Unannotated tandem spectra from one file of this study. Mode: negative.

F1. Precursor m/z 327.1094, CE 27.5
59.0127 24
71.0127 17
72.9919 3
83.0127 2
85.0284 4
87.0073 1
89.0233 14
95.0127 1
101.0234 10
113.0236 7
119.0343 8
119.0491 4
147.0445 100
148.0478 4
165.0553 15
179.0554 1
327.1090 76

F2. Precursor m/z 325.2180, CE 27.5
59.0127 9
85.0267 1
117.0126 1
134.0472 1
136.0483 1
149.0966 89
150.1000 5
163.1123 97
164.1153 7
183.0118 16
281.2494 2
325.2179 100

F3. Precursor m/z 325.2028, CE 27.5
59.0114 8
80.0242 5
84.0191 6
97.0634 8
123.0806 5
125.0948 65
127.1105 3
137.0965 34
153.0915 6
155.1072 10
171.1026 6
187.0979 3
209.1177 6
227.1291 4
289.1820 8
307.1922 100
308.1957 8
325.2029 21

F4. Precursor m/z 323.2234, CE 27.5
59.0126 17
71.0127 2
119.0858 17
121.1013 4
125.0962 4
135.0808 11
151.1121 3
165.1279 4
171.1022 100
172.1055 5
185.1180 7
229.1965 10
273.1866 43
274.1894 5
291.1973 90
292.2004 11
305.2127 4
323.2231 19

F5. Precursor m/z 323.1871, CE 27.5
57.0333 9
59.0126 41
71.0491 25
95.0492 48
97.0651 9
109.0650 27
125.0964 16
135.0811 13
151.0758 10
171.1022 100
189.1279 9
209.1184 9
223.1342 18
233.1189 12
249.1500 24
287.1657 8
305.1764 28
323.1881 8

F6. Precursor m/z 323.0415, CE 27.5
55.0176 3
59.0127 8
69.0334 100
70.0367 2
71.0127 2
72.9921 2
85.0285 2
93.0335 6
95.0129 2
97.0285 21
99.0078 23
137.0238 7
141.0190 4
161.0446 1
185.0089 38
186.0122 1
203.0195 4
323.0422 6

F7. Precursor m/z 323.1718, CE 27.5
59.0126 100
60.0160 1
71.0126 2
85.0286 1
101.0235 2
113.0237 1
120.9954 2
161.0453 2
263.1501 4

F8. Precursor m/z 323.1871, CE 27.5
57.0333 17
59.0126 28
95.0492 59
97.0649 12
109.0650 14
125.0964 35
135.0809 36
185.1177 15
207.1023 10
209.1182 12
223.1340 100
265.1448 41
287.1656 10
289.0876 14
290.0948 18
305.1200 19
305.1760 29
323.1875 10

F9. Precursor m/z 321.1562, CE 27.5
59.0126 100
60.0160 2
71.0127 2
85.0285 1
96.9595 1
101.0235 2
161.0455 1
261.1350 2

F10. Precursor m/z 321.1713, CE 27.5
59.0127 16
71.0491 11
93.0336 14
95.0492 71
97.0648 11
107.0492 10
109.0651 17
123.0809 13
125.0964 62
135.0447 10
151.0759 100
171.1022 13
185.1179 22
223.1340 10
265.1449 29
303.0669 14
303.1609 14
321.1714 38

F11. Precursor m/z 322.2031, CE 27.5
58.0286 2
59.0126 3
128.1074 7
130.0866 100
131.0903 3
165.1282 1
322.2030 40

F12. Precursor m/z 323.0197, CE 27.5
57.0332 3
59.0126 17
71.0126 6
73.0283 2
80.9644 3
83.0127 2
89.0235 3
96.9591 61
99.0445 4
101.0235 4
111.0191 75
113.0235 3
131.0343 3
161.0453 8
179.0558 3
210.9916 100
211.9944 4
323.0194 64

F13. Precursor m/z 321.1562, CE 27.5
59.0126 100
71.0127 3
89.0234 3
101.0237 2
119.0343 1

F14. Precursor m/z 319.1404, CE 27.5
57.0333 2
59.0127 34
69.0335 1
71.0127 21
72.9918 2
73.0285 2
83.0128 2
85.0284 5
89.0234 14
101.0235 13
111.0807 18
113.0235 7
119.0343 5
139.0758 4
157.0865 61
158.0901 2
199.0969 2
319.1405 100

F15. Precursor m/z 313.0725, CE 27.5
121.0287 100
122.0322 3
180.0570 1
181.0655 4
225.0558 8
313.0724 18

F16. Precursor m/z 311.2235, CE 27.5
57.0333 1
59.0125 1
69.9602 2
83.0493 1
97.0284 2
99.0807 2
113.0962 3
121.1013 2
125.0965 2
127.1119 1
139.1122 7
171.1022 20
175.1126 1
193.1232 11
211.1338 8
293.2132 20
294.2165 2
311.2234 100

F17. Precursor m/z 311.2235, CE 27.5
57.0333 2
59.0126 2
97.0647 2
113.0965 7
121.1019 3
125.0963 2
127.1118 2
137.0968 2
139.1122 27
155.1073 3
167.1071 2
171.1022 36
185.1175 2
193.1234 2
211.1338 5
293.2130 29
294.2166 2
311.2235 100

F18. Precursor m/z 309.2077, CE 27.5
59.0124 4
69.0333 4
119.0856 13
125.0964 5
137.0965 31
155.1074 5
167.1066 4
171.1022 100
172.1058 4
183.1020 6
185.1182 22
197.1180 6
201.1135 9
213.1126 8
247.2064 4
273.1874 8
291.1974 38
309.2072 46

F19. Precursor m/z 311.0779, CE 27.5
55.0176 3
59.0127 8
71.0127 2
72.9918 2
75.0076 39
85.0281 1
87.0078 1
89.0236 1
101.0234 1
119.0493 20
129.0185 9
147.0294 3
149.0602 2
163.0395 19
165.0399 100
166.0431 2
311.0797 1

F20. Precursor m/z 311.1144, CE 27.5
59.0126 100
71.0127 6
73.0284 2
83.0128 1
85.0284 3
89.0235 2
99.0079 1
101.0235 5
113.0238 2
161.0449 4
269.1033 4

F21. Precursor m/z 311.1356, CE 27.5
59.0127 100
71.0127 5
75.9219 2
85.0285 4
89.0234 3
99.0082 2
101.0235 7
113.0234 3
142.9923 2
143.9315 2
149.0601 5
161.0452 4
243.1881 2
245.0488 2
251.1140 25
291.2785 2

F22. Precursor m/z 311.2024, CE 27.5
59.0127 2
133.0651 3
149.0966 100
150.1000 5
183.0118 6
311.2017 62

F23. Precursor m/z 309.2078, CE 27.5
69.0334 8
83.0492 1
107.0857 1
108.0573 2
119.0859 13
127.1122 2
135.0808 5
137.0965 64
138.1003 2
171.1023 100
172.1055 4
201.1125 5
273.1869 4
291.1972 9
309.2078 28

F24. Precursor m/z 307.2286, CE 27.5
59.0125 1
71.0123 1
96.9592 1
161.0449 1
307.2285 100

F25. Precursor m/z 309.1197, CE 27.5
59.0126 57
71.0127 33
72.9920 6
73.0283 5
75.0076 4
78.9580 3
85.0284 8
89.0234 25
96.9684 4
101.0235 19
111.0445 2
113.0235 11
117.0184 4
119.0342 11
120.9957 2
129.0552 13
147.0657 10
309.1198 100

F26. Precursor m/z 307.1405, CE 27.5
58.0051 2
59.0126 35
71.0127 17
73.0284 1
83.0127 2
85.0284 3
89.0233 15
99.0806 19
101.0234 11
113.0235 6
119.0340 5
127.0756 2
129.0910 1
141.0914 2
145.0864 51
161.0447 2
187.0974 3
307.1404 100

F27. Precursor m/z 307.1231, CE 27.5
59.0126 2
74.9896 4
91.0209 3
93.0003 3
149.0089 3
159.0842 8
161.0634 2
206.9968 1
209.0128 2
223.0284 50
224.0284 4
241.0391 1
289.0760 2
291.0916 100
292.0932 11
307.1243 4

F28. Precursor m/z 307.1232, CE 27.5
59.0127 3
74.9896 5
91.0211 2
93.0004 4
149.0090 2
159.0842 7
161.0451 1
161.0631 2
206.9967 2
209.0128 2
223.0285 47
224.0286 4
289.0774 2
289.1825 1
291.0917 100
292.0930 10
307.1251 5

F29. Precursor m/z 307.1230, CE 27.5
59.0126 2
60.9741 2
69.0333 1
71.0127 1
73.9820 4
74.9899 100
96.9591 2
136.9907 73

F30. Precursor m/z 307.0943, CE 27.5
72.0443 24
87.0554 14
88.0394 14
91.0542 10
100.0395 100
115.0505 96
134.0367 28
135.0450 8
144.0296 57
176.0713 17
201.1033 11
219.1139 5
235.1090 58
245.0936 30
261.0890 5
263.1042 21
289.0844 5
307.0931 6

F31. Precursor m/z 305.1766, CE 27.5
59.0126 18
71.0491 50
95.0492 20
109.0650 17
121.0651 6
135.0808 4
141.0163 7
165.0916 11
189.1285 17
205.1599 9
233.1180 9
243.1759 10
249.1500 14
269.1552 4
273.1856 7
287.1660 86
288.1687 8
305.1761 100

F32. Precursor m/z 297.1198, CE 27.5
59.0127 100
71.0127 36
72.9920 3
73.0284 4
83.0129 2
85.0285 10
87.0080 3
89.0234 47
95.0129 3
101.0235 26
113.0236 17
119.0342 20
135.0656 14
143.0343 5
161.0451 17
179.0558 19
237.0984 18
297.1198 41

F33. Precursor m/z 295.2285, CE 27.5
59.0127 16
71.0126 3
73.0282 2
96.9590 3
98.9549 9
98.9629 2
101.0233 2
113.0232 1
141.1278 9
154.9014 1
155.1429 4
247.2071 1
249.2229 10
295.2283 100

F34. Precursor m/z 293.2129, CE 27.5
57.0334 5
59.0126 4
71.0799 1
97.0650 1
109.0648 1
113.0963 17
121.1012 5
137.1686 1
139.1121 3
167.1073 3
171.1026 8
177.1284 1
179.1074 2
195.1386 3
249.2221 1
275.2018 10
276.2050 1
293.2130 100

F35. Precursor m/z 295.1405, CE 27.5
59.0126 100
71.0126 2
72.9919 1
83.8904 1
85.0285 2
96.9591 2
101.0233 3
161.0447 1
161.0712 3
163.0396 2
235.1191 4

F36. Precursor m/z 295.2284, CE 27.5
59.0126 1
69.0334 1
71.0830 1
99.0801 1
125.0963 1
141.1276 1
171.1022 32
172.1057 1
277.2177 40
278.2217 4
295.2284 100

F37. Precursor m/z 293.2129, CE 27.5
57.0334 2
59.0126 3
71.0127 1
78.9577 1
79.9562 1
113.0963 6
125.0965 3
141.1279 1
149.0966 1
156.1390 1
185.1179 7
195.1386 1
197.1178 2
220.1464 1
221.1547 2
236.1053 2
249.2233 1
293.2128 100

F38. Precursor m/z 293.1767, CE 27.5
71.0127 8
127.0756 1
164.0832 1
177.0918 5
192.1154 6
205.1233 6
207.1391 2
218.0949 2
220.1469 48
221.1546 100
222.1582 7
235.1338 1
236.1055 71
237.1093 4
293.1767 10

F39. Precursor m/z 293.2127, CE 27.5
59.0126 4
71.0127 2
89.0235 2
113.0966 1
161.0452 1
179.1438 1
195.1389 11
196.1442 1
219.0817 1
223.1338 8
228.1369 1
233.0610 2
234.0678 1
256.1320 2
261.0559 6
275.2018 6
279.0668 1
293.2129 100

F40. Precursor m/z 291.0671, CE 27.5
93.0335 14
115.0544 1
125.0383 1
143.0498 2
169.0289 1
187.0397 5
197.0235 1
198.0320 18
199.0360 1
215.0349 42
216.0381 2
219.0814 11
220.0845 1
241.0147 1
245.0611 1
246.0688 1
247.0759 1
291.0668 100

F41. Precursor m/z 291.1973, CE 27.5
55.0176 1
57.0333 1
59.0125 3
70.9266 1
71.0491 30
97.0649 10
121.0288 1
133.0650 1
165.1280 2
175.1487 1
181.1229 1
193.1216 1
207.1388 3
219.1383 4
235.1708 5
247.2066 3
273.1868 2
291.1972 100

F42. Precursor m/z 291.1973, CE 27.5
57.0334 1
93.0698 1
97.0649 2
121.1016 15
123.1295 1
125.0961 8
141.1271 1
147.0807 1
165.1280 1
170.1385 1
185.1179 15
186.1209 1
197.1175 4
209.1186 2
211.1339 2
223.1334 1
273.1870 1
291.1973 100

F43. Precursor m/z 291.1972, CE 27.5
59.0124 1
70.9684 1
73.0283 50
74.0317 1
165.1278 1
291.1971 100

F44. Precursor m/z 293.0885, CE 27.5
59.0126 83
69.0334 10
71.0127 99
72.9920 8
73.0283 26
85.0284 13
89.0234 100
97.0286 17
99.0078 28
101.0235 34
115.0393 11
125.0237 54
131.0341 8
143.0344 7
149.0448 9
191.0565 12
233.0664 19
237.0558 33

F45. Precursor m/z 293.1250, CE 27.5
58.0047 2
59.0126 33
71.0127 17
73.0283 1
85.0284 4
85.0648 12
89.0234 17
95.0130 1
101.0235 11
113.0235 7
113.0600 3
115.0753 1
119.0341 7
127.0756 2
131.0706 57
132.0740 1
173.0815 2
293.1248 100

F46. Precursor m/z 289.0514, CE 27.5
59.0127 2
80.0257 1
106.0415 1
109.0650 4
123.0803 1
143.1069 1
145.0657 1
149.0963 1
151.1118 1
167.1073 1
212.0474 1
217.0662 3
217.1240 1
245.0610 55
245.1911 3
246.0647 4
287.1664 1
289.0514 100

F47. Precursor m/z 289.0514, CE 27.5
59.0126 2
69.9089 2
69.9130 1
85.0284 1
93.0333 1
109.0647 1
189.0708 2
217.0658 40
218.0693 2
243.0821 2
245.0610 42
245.1909 1
246.0646 3
261.0569 1
270.0695 3
271.0769 7
272.0807 1
289.0515 100

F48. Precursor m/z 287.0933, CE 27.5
148.0760 2
189.0551 2
197.0604 1
199.0766 3
200.0832 1
203.0703 2
227.0355 3
227.0711 4
240.0428 8
241.0499 5
255.0666 17
256.0713 1
257.0833 1
258.0533 1
258.0765 2
259.0772 10
269.0627 1
287.0951 100

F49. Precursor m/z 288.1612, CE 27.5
59.0126 2
81.0336 1
92.0495 1
93.0335 1
108.0446 3
109.0286 4
134.0240 33
135.0323 7
136.0397 34
137.0237 1
137.0432 1
148.0397 1
149.0476 1
176.0349 5
217.0659 1
245.0608 1
260.0804 2
288.1611 100

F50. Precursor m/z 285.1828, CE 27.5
59.0127 100
83.0493 5
120.9958 1
225.1611 12

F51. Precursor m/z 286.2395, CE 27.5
215.0866 13
217.0661 2
219.0819 1
230.0740 2
231.0818 3
241.0662 6
243.0820 3
258.0690 2
259.0769 100
269.0614 6
270.0691 2
286.2403 2

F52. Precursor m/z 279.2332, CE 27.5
59.0126 2
71.0128 1
96.9591 2
279.2335 100

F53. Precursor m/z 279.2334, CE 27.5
59.0125 1
79.9504 1
82.9330 1
170.1845 1
271.1083 1
279.2335 100

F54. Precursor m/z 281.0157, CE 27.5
59.0126 41
60.9918 10
71.0126 10
73.0286 2
85.0287 5
88.9870 100
89.0234 6
101.0235 14
109.9214 2
113.0235 6
161.0454 2
192.9185 2
221.0655 2

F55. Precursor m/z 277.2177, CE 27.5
59.0126 2
127.0753 1
233.2281 1
275.2016 1
277.2177 100

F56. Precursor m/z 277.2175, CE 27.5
59.0126 2
277.2176 100

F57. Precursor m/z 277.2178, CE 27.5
70.1895 1
233.2271 1
277.2179 100

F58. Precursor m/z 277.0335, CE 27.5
78.9579 35
96.9686 100

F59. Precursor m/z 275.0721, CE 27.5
59.0126 2
115.0549 1
125.0388 1
143.0495 1
169.0291 1
187.0398 4
197.0243 1
198.0320 24
199.0351 2
203.0864 1
215.0349 35
216.0381 2
219.0816 1
230.0738 1
231.0820 2
241.0148 1
247.0753 2
275.0720 100

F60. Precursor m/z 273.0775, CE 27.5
83.0127 4
93.0335 17
95.0493 11
97.0285 46
107.0495 5
123.0444 8
133.0289 7
134.0368 8
135.0445 14
137.0237 14
139.0395 8
179.0347 5
187.0760 12
189.0554 14
205.0868 13
229.0871 15
255.0658 5
273.0774 100

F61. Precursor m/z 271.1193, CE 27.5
57.0334 14
59.0126 9
68.9970 44
85.0285 8
97.0650 15
109.0285 7
119.0497 11
125.0237 8
125.0966 34
151.0028 8
151.1121 32
153.0916 29
167.1075 15
177.0917 18
195.1025 100
196.1056 7
227.1290 34
271.1181 40

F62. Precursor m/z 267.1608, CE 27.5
57.0332 3
59.0126 11
69.0334 6
71.0128 1
73.0284 2
79.9561 2
83.0490 2
87.0078 2
95.0494 2
99.0441 2
135.1172 2
137.0966 2
153.0915 11
179.1074 30
223.1345 2
236.0963 3
249.1507 3
267.1606 100

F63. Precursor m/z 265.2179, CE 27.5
59.0126 4
71.0126 1
96.9591 8
101.0236 1
247.2076 1
265.2177 100

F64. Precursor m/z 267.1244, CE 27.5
57.0334 3
59.0126 100
61.9871 1
71.0125 1
71.0492 2
83.0491 1
87.0079 3
161.1333 2
187.1115 1
205.1230 1
207.1033 2
223.1340 48
224.1377 3
267.1252 6

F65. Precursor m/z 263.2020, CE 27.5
50.0303 1
59.0126 9
71.0125 1
87.0078 1
97.8646 1
162.8928 1
168.1030 1
197.9366 1
234.8668 1
245.1913 1
263.2020 100

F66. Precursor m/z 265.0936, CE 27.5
59.0127 100
63.1399 10
71.5628 16
90.8263 11
93.4825 11
119.0074 12

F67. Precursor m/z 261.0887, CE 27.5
58.0287 3
59.0126 7
70.0286 9
72.0442 3
74.0236 100
98.0237 25
116.0345 61
117.0383 2
125.0969 2
128.0347 8
131.0368 3
132.0449 33
144.0450 7
158.0609 3
175.0871 2
201.0670 15
219.0774 5
261.0887 44

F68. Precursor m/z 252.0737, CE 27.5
59.0126 18
79.9562 100
161.0448 1
188.1111 9
193.0715 4
252.0736 51

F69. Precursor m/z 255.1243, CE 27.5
69.0334 56
71.0127 9
71.0491 5
95.0494 3
97.0650 4
111.0446 3
121.0651 3
123.0808 30
125.0965 20
137.0965 10
149.0964 4
151.1122 4
161.0967 8
179.1074 100
180.1109 6
211.1339 12
223.0973 4
255.1243 42

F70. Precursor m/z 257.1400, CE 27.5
57.0334 8
59.0126 5
69.0334 5
71.0490 22
83.0492 5
97.0286 5
97.0649 19
99.0078 24
123.0810 10
125.0964 100
126.0996 5
153.0912 5
163.1123 21
181.1230 66
207.1025 37
225.1133 95
226.1168 5
257.1399 58

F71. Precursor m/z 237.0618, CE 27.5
55.0177 7
57.0334 10
59.0126 11
71.0127 14
72.9920 10
75.0077 18
83.0128 18
85.0284 82
87.0077 100
99.0077 7
111.0079 14
115.0028 13
120.9958 20
125.0235 12
129.0186 27
143.0341 7
205.0352 18
237.0627 19

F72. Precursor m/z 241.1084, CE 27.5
59.0126 5
61.9872 4
71.0127 5
73.0283 6
125.0964 2
151.1123 3
153.0912 4
155.1066 3
161.0966 2
165.0914 2
169.1229 100
170.1263 6
179.1069 3
181.0868 2
183.1023 3
197.1179 19
223.0973 6
241.1083 48

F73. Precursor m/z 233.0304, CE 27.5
57.0334 4
59.0126 100
67.0178 4
71.0127 18
73.0284 3
83.0128 5
85.0283 4
87.9243 4
93.0336 16
96.9687 4
99.0078 5
103.9193 15
104.0343 4
104.9271 7
111.0079 8
129.0185 10
160.9174 19
173.0451 25

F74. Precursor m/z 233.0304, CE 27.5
57.0334 2
59.0126 100
60.9920 1
67.0178 5
71.0127 11
83.0129 2
85.0285 1
93.0336 20
99.0077 3
103.9195 2
111.0078 4
111.0443 3
129.0186 5
160.8921 3
160.9172 1
161.8932 1
173.0451 29
174.0489 1

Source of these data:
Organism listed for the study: Musa balbisiana
Instrument: Q Exactive
Dataset: Reference metabolome of Musa balbisiana, several tissues, redundant spectra removed
